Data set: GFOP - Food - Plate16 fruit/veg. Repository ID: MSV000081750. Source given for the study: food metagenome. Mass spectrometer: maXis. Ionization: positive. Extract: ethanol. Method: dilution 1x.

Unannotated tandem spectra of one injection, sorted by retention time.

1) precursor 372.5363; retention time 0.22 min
mz | I
127.038 | 1266
132.035 | 943
138.034 | 851
143.018 | 2352
144.033 | 1036
145.048 | 1092
147.040 | 1763
153.040 | 2410
155.020 | 893
156.044 | 1324
161.029 | 2896
162.045 | 2683
163.042 | 695
173.030 | 2052
174.045 | 2206
183.050 | 6460
184.053 | 1973
185.030 | 1542
191.040 | 944
192.056 | 10000
193.058 | 2283
200.044 | 737
203.040 | 3318
204.042 | 798
221.051 | 1172
239.062 | 663
245.050 | 975
263.062 | 1464

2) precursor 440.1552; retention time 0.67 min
mz | I
85.029 | 1093
97.029 | 475
98.975 | 557
101.058 | 2063
112.077 | 603
116.072 | 485
127.040 | 1016
145.049 | 1992
158.081 | 1455
158.996 | 1241
160.076 | 812
163.061 | 429
175.033 | 424
177.008 | 2871
195.018 | 454
217.038 | 1159
219.017 | 490
235.047 | 1338
237.028 | 485
259.047 | 1246
277.061 | 470
280.121 | 434
319.073 | 1859
337.081 | 10000
338.085 | 2247
355.095 | 454
437.135 | 684
438.138 | 516

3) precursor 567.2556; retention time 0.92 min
mz | I
146.060 | 850
159.091 | 312
188.071 | 10000
189.074 | 1036
205.097 | 3047
206.100 | 345

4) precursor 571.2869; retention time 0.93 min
mz | I
146.060 | 900
159.092 | 277
188.071 | 10000
189.074 | 1958
190.077 | 234
205.097 | 3181
206.101 | 571

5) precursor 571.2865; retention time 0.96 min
mz | I
144.080 | 228
146.060 | 848
159.092 | 277
188.071 | 10000
189.074 | 1943
205.097 | 2817
206.100 | 515

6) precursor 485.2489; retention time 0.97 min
mz | I
132.080 | 272
144.078 | 480
146.060 | 1058
147.046 | 205
159.092 | 347
188.070 | 10000
189.074 | 1771
190.077 | 237
205.097 | 2389
206.101 | 491
320.155 | 260

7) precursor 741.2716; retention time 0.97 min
mz | I
144.081 | 247
146.061 | 775
159.093 | 259
188.070 | 10000
189.074 | 1126
205.096 | 5356
206.100 | 595
389.181 | 666

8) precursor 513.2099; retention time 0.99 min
mz | I
127.040 | 284
146.059 | 1309
159.089 | 327
185.096 | 220
188.071 | 10000
189.072 | 1569
205.098 | 1747
511.142 | 373

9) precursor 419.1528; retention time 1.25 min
mz | I
121.066 | 1316
123.046 | 457
164.074 | 495
219.020 | 419
254.137 | 935
275.111 | 1071
345.113 | 484
357.155 | 1757
359.135 | 1207
417.141 | 1620
419.154 | 10000

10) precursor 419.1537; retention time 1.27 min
mz | I
121.065 | 929
176.069 | 418
345.113 | 555
357.149 | 1229
359.132 | 1033
417.134 | 634
417.175 | 388
419.152 | 10000

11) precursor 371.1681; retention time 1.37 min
mz | I
113.097 | 535
127.040 | 494
131.049 | 490
144.058 | 370
157.101 | 383
171.134 | 454
175.037 | 521
177.052 | 423
183.067 | 592
185.094 | 548
187.078 | 731
193.051 | 392
195.081 | 374
207.068 | 356
209.049 | 338
231.106 | 682
313.125 | 410
369.151 | 704
371.167 | 10000

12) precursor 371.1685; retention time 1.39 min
mz | I
128.056 | 342
145.066 | 306
147.044 | 483
157.066 | 326
163.074 | 547
171.137 | 716
175.038 | 627
183.076 | 559
185.100 | 406
187.075 | 1050
195.081 | 414
207.064 | 326
369.155 | 768
371.168 | 10000

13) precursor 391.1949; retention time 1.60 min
mz | I
153.053 | 1405
195.066 | 1047
219.097 | 527
230.137 | 520
339.110 | 581
389.177 | 9331
391.196 | 10000

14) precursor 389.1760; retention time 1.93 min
mz | I
148.074 | 717
166.090 | 293
175.040 | 400
177.053 | 618
203.054 | 200
207.063 | 449
209.045 | 833
227.121 | 202
230.080 | 234
339.108 | 204
387.168 | 706
389.180 | 10000

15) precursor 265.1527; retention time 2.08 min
mz | I
89.040 | 311
91.054 | 217
105.070 | 238
117.033 | 2448
118.036 | 254
134.036 | 497
145.028 | 10000
146.030 | 817
147.040 | 307
149.060 | 1945
150.058 | 236
158.070 | 211
177.054 | 9946
178.057 | 1327
179.060 | 252

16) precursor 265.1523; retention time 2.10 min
mz | I
89.038 | 365
105.071 | 431
117.033 | 2390
118.038 | 431
119.087 | 282
131.084 | 288
134.036 | 650
135.044 | 612
145.028 | 8594
146.031 | 576
149.061 | 2075
150.068 | 353
177.055 | 10000
178.059 | 1134

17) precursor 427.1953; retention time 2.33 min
mz | I
121.065 | 509
137.059 | 862
145.052 | 654
177.054 | 1666
185.058 | 457
227.124 | 822
247.092 | 567
343.164 | 533
427.195 | 10000

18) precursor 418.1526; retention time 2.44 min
mz | I
105.034 | 3601
107.047 | 944
122.059 | 5161
127.036 | 506
134.059 | 1187
135.044 | 1812
145.047 | 449
151.039 | 10000
152.040 | 480
193.048 | 1073
252.997 | 392
256.095 | 1821
275.114 | 418
357.156 | 408

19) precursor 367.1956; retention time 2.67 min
mz | I
85.029 | 488
93.071 | 432
98.976 | 395
107.086 | 1484
123.114 | 923
135.116 | 2227
145.028 | 520
145.049 | 807
151.113 | 988
153.127 | 10000
154.037 | 379
154.131 | 1283
158.997 | 1558
163.032 | 399
165.068 | 492
169.122 | 782
175.037 | 508
177.007 | 1549
187.136 | 609
195.015 | 536
195.076 | 613
200.045 | 920
207.065 | 754
227.095 | 403
245.110 | 677
259.084 | 383
269.108 | 1016
287.119 | 460

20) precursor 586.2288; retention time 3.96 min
mz | I
175.039 | 784
207.065 | 2622
208.069 | 346
218.118 | 2085
219.120 | 299
380.171 | 10000
381.174 | 2354
382.177 | 361
586.228 | 1422

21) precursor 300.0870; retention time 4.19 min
mz | I
95.086 | 373
110.096 | 257
160.060 | 202
166.159 | 10000
167.162 | 1150
228.065 | 763
229.071 | 255
240.066 | 217
242.045 | 602
285.059 | 217
298.201 | 1072
300.087 | 851

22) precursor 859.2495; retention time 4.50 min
mz | I
127.039 | 735
145.049 | 458
207.065 | 263
271.081 | 228
389.124 | 4321
390.126 | 927
391.103 | 10000
392.106 | 2192
393.110 | 411
405.118 | 297

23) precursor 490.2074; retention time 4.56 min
mz | I
93.071 | 336
109.028 | 375
119.085 | 203
121.101 | 1111
127.038 | 406
135.083 | 288
145.067 | 212
145.102 | 273
147.047 | 236
149.095 | 541
162.055 | 10000
163.059 | 997
165.089 | 358
179.037 | 229
179.069 | 247
187.076 | 203
188.071 | 347
207.067 | 373
242.081 | 4460
243.083 | 733
256.059 | 585
283.118 | 201
298.071 | 463
345.099 | 214
488.177 | 223

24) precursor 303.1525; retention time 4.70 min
mz | I
177.078 | 200
185.055 | 261
186.084 | 243
191.075 | 528
198.067 | 169
200.081 | 186
203.037 | 187
203.094 | 218
206.084 | 174
214.099 | 169
217.092 | 192
218.102 | 201
219.086 | 211
221.102 | 265
227.104 | 217
240.117 | 174
250.101 | 540
256.103 | 1093
265.107 | 2322
273.090 | 281
279.142 | 312
285.145 | 403
288.147 | 1437
289.156 | 531
294.146 | 3767
295.150 | 205
297.157 | 239
303.152 | 10000

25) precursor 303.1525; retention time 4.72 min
mz | I
137.061 | 274
191.076 | 524
198.066 | 239
201.092 | 217
204.100 | 235
206.080 | 222
212.101 | 264
213.106 | 243
218.098 | 258
220.097 | 214
221.104 | 270
226.099 | 208
228.106 | 208
231.099 | 204
240.118 | 282
250.105 | 681
251.104 | 205
255.148 | 204
256.104 | 1406
265.108 | 2600
273.083 | 219
274.149 | 324
279.143 | 243
288.147 | 953
289.154 | 394
294.147 | 4014
295.151 | 304
303.152 | 10000

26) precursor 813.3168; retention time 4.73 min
mz | I
109.028 | 658
127.038 | 1875
145.050 | 659
187.058 | 231
193.050 | 10000
194.052 | 1048
207.064 | 628
253.071 | 377
271.081 | 876
289.094 | 259
391.105 | 218
405.120 | 229
439.122 | 213
463.125 | 704
481.136 | 231
589.336 | 201

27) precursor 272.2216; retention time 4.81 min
mz | I
91.054 | 219
119.049 | 1103
123.043 | 265
147.044 | 3459
148.048 | 390
153.018 | 10000
154.022 | 797

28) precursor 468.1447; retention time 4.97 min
mz | I
127.039 | 153
138.056 | 231
221.097 | 78
232.131 | 101
268.168 | 76
286.182 | 349
304.190 | 115
309.076 | 647
310.076 | 150
311.093 | 79
390.116 | 66
407.118 | 91
408.120 | 99
418.108 | 216
419.114 | 102
420.122 | 148
421.125 | 81
422.137 | 70
432.121 | 104
436.120 | 1049
437.123 | 487
438.132 | 299
439.138 | 90
450.136 | 211
451.142 | 1559
452.145 | 486
453.154 | 152
468.145 | 10000

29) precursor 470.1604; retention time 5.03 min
mz | I
95.052 | 393
95.085 | 500
127.038 | 753
133.063 | 423
137.133 | 400
139.038 | 578
159.118 | 426
165.052 | 649
176.056 | 849
228.196 | 685
250.070 | 615
272.059 | 1105
309.075 | 563
312.177 | 756
395.121 | 637
396.126 | 623
424.119 | 6069
425.125 | 1323
436.118 | 749
437.125 | 793
438.132 | 552
439.140 | 3289
440.146 | 1283
451.144 | 1223
455.138 | 2554
456.142 | 982
468.143 | 10000
470.160 | 7261

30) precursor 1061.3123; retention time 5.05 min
mz | I
127.038 | 443
145.049 | 259
179.070 | 233
193.049 | 2717
194.051 | 253
207.068 | 352
271.082 | 282
375.109 | 247
391.101 | 203
419.134 | 10000
420.138 | 2112
421.140 | 401
463.125 | 212

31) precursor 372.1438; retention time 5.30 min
mz | I
238.995 | 355
254.019 | 587
258.075 | 432
272.057 | 321
273.065 | 279
284.057 | 339
286.072 | 774
287.078 | 1586
288.086 | 3354
289.092 | 594
298.073 | 646
312.089 | 1238
317.066 | 754
322.107 | 1279
323.112 | 223
324.086 | 986
325.090 | 237
330.097 | 10000
331.103 | 1733
332.104 | 373
339.088 | 243
339.106 | 265
340.118 | 920
342.075 | 484
354.136 | 424
366.677 | 321
370.130 | 328
372.144 | 2537

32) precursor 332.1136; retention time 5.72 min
mz | I
203.035 | 253
231.029 | 576
233.042 | 240
241.038 | 204
256.062 | 210
259.049 | 573
274.068 | 359
284.056 | 575
287.042 | 608
299.079 | 311
302.066 | 10000
303.068 | 1379
304.073 | 202
317.091 | 1342
318.091 | 263
332.112 | 1024

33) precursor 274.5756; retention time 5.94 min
mz | I
70.066 | 3574
165.052 | 1892
182.021 | 775
191.027 | 1110
193.016 | 953
196.020 | 1399
202.021 | 1261
203.010 | 828
204.019 | 1202
205.024 | 1912
210.019 | 1360
211.025 | 2430
218.016 | 1248
219.023 | 3035
224.020 | 1051
225.025 | 4126
226.029 | 2280
227.037 | 1261
228.030 | 1019
231.051 | 795
233.022 | 5356
234.029 | 3193
239.034 | 946
241.034 | 775
242.030 | 1222
248.044 | 10000
249.050 | 1169
257.048 | 4165

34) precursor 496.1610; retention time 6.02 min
mz | I
137.132 | 3757
138.135 | 1060
159.121 | 538
201.034 | 647
202.039 | 447
203.050 | 899
205.121 | 807
223.134 | 1415
258.076 | 4812
271.114 | 1036
274.075 | 458
286.072 | 10000
287.078 | 3018
302.066 | 6147
303.070 | 1329
423.166 | 544
425.180 | 561
479.149 | 435
481.142 | 441
493.247 | 665
494.247 | 1025
496.160 | 5791

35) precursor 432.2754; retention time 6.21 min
mz | I
138.054 | 209
154.050 | 3586
155.054 | 286
164.071 | 233
173.135 | 252
180.066 | 298
210.076 | 1438
228.087 | 10000
229.090 | 1263
257.226 | 235
403.103 | 914
432.275 | 3386

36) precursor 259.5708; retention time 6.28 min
mz | I
135.044 | 2052
147.045 | 551
148.054 | 1432
168.024 | 665
176.023 | 1337
181.017 | 690
182.027 | 690
185.030 | 690
188.026 | 570
190.023 | 3345
191.045 | 823
195.013 | 760
196.025 | 1470
199.028 | 912
203.009 | 583
204.017 | 6147
209.014 | 912
210.007 | 557
211.028 | 1355
212.030 | 703
213.024 | 2166
218.014 | 3647
219.042 | 1659
224.034 | 1418
225.026 | 792
227.020 | 1418
233.039 | 10000
242.044 | 2489

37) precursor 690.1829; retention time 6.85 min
mz | I
109.101 | 284
238.994 | 1670
257.003 | 380
272.055 | 1907
273.064 | 585
303.193 | 3147
304.197 | 374
309.032 | 465
324.060 | 916
324.119 | 436
325.072 | 725
357.096 | 509
372.107 | 281
389.085 | 664
390.087 | 392
393.133 | 2761
394.134 | 1144
401.116 | 266
403.101 | 605
404.111 | 1255
405.111 | 383
411.105 | 1146
412.107 | 331
419.134 | 10000
420.138 | 2246
421.139 | 392
422.146 | 290
437.197 | 281

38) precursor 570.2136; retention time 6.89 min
mz | I
230.117 | 201
272.055 | 360
274.070 | 206
286.071 | 308
303.192 | 194
310.109 | 2106
311.109 | 441
324.091 | 263
338.103 | 8643
339.107 | 2007
340.108 | 407
540.167 | 244
552.207 | 372
553.204 | 209
568.198 | 920
570.214 | 10000

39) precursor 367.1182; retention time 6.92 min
mz | I
95.086 | 174
137.133 | 204
151.035 | 202
201.055 | 505
309.073 | 260
311.049 | 159
324.104 | 256
334.078 | 359
335.085 | 178
337.072 | 529
338.077 | 208
349.110 | 567
350.110 | 208
351.089 | 200
352.043 | 155
352.094 | 2238
353.098 | 731
367.118 | 10000

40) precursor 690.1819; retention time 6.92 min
mz | I
272.056 | 1628
273.061 | 358
389.088 | 1014
389.122 | 995
390.091 | 203
400.116 | 351
403.106 | 392
404.111 | 1047
405.113 | 220
419.134 | 10000
420.137 | 2372
421.140 | 373

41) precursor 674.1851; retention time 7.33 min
mz | I
179.144 | 207
258.076 | 650
286.072 | 2585
287.076 | 963
340.113 | 230
359.077 | 1406
370.108 | 335
373.090 | 320
374.100 | 1438
375.103 | 261
389.124 | 10000
390.125 | 2074
391.129 | 403

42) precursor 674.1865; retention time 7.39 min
mz | I
100.113 | 533
188.091 | 232
206.101 | 240
231.028 | 746
233.042 | 434
258.076 | 752
286.072 | 2112
287.077 | 906
305.174 | 260
317.105 | 240
359.076 | 1199
359.117 | 492
360.078 | 261
370.106 | 254
371.238 | 300
374.101 | 1293
375.104 | 226
389.124 | 10000
390.127 | 1968
391.130 | 289
421.233 | 1576
422.244 | 305
432.270 | 345
449.227 | 464
520.303 | 460
548.336 | 346
576.327 | 688
647.406 | 341

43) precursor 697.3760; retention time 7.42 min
mz | I
286.062 | 134
322.106 | 154
424.224 | 177
464.290 | 141
511.252 | 459
579.318 | 207
593.297 | 392
597.322 | 212
611.268 | 284
611.311 | 632
612.308 | 320
679.368 | 1664
680.372 | 714
681.373 | 316
694.419 | 155
697.379 | 10000

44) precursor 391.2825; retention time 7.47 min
mz | I
298.045 | 410
313.072 | 601
316.059 | 798
317.059 | 284
331.046 | 362
331.084 | 2761
332.086 | 710
341.068 | 681
344.056 | 262
356.093 | 488
359.077 | 10000
360.080 | 1837
374.099 | 1453
389.124 | 3320
391.283 | 3130

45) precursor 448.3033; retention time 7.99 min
mz | I
98.982 | 987
137.134 | 2054
155.011 | 1962
158.045 | 968
176.055 | 662
183.039 | 1343
278.178 | 518
312.181 | 1674
324.187 | 550
330.278 | 475
331.284 | 518
332.297 | 1467
338.197 | 806
368.301 | 637
386.304 | 1093
387.311 | 531
448.308 | 10000

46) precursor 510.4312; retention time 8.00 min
mz | I
87.043 | 194
170.983 | 145
424.324 | 160
424.394 | 1547
425.396 | 722
508.402 | 160
510.431 | 10000

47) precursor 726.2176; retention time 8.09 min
mz | I
310.108 | 360
338.102 | 3013
339.107 | 958
359.076 | 511
370.106 | 457
373.092 | 479
374.099 | 833
388.117 | 224
389.123 | 10000
390.127 | 2212
391.130 | 300
726.216 | 311

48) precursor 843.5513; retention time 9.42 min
mz | I
173.021 | 6528
174.025 | 483
191.031 | 425
433.272 | 10000
434.275 | 2839
435.276 | 397

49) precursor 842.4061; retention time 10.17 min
mz | I
203.052 | 146
365.108 | 161
379.154 | 447
380.158 | 161
407.144 | 199
463.208 | 265
582.157 | 1172
583.166 | 667
583.255 | 156
584.172 | 150
601.520 | 143
602.522 | 167
617.509 | 847
618.516 | 252
638.211 | 237
839.485 | 379
842.409 | 10000

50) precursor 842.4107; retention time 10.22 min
mz | I
203.054 | 184
284.817 | 230
339.284 | 155
353.268 | 134
365.106 | 145
379.162 | 293
407.152 | 147
463.214 | 235
582.158 | 1670
583.160 | 573
583.299 | 196
584.167 | 329
584.302 | 194
601.514 | 145
602.524 | 163
617.510 | 581
618.520 | 258
638.229 | 217
662.649 | 140
681.653 | 166
706.281 | 171
839.492 | 384
840.490 | 205
842.409 | 10000

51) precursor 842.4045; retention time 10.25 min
mz | I
323.045 | 172
379.155 | 196
463.212 | 307
582.159 | 1559
583.162 | 521
583.307 | 285
584.148 | 147
584.312 | 131
617.512 | 700
618.513 | 133
619.527 | 133
638.219 | 230
662.642 | 295
663.659 | 181
839.494 | 423
840.495 | 193
842.407 | 10000
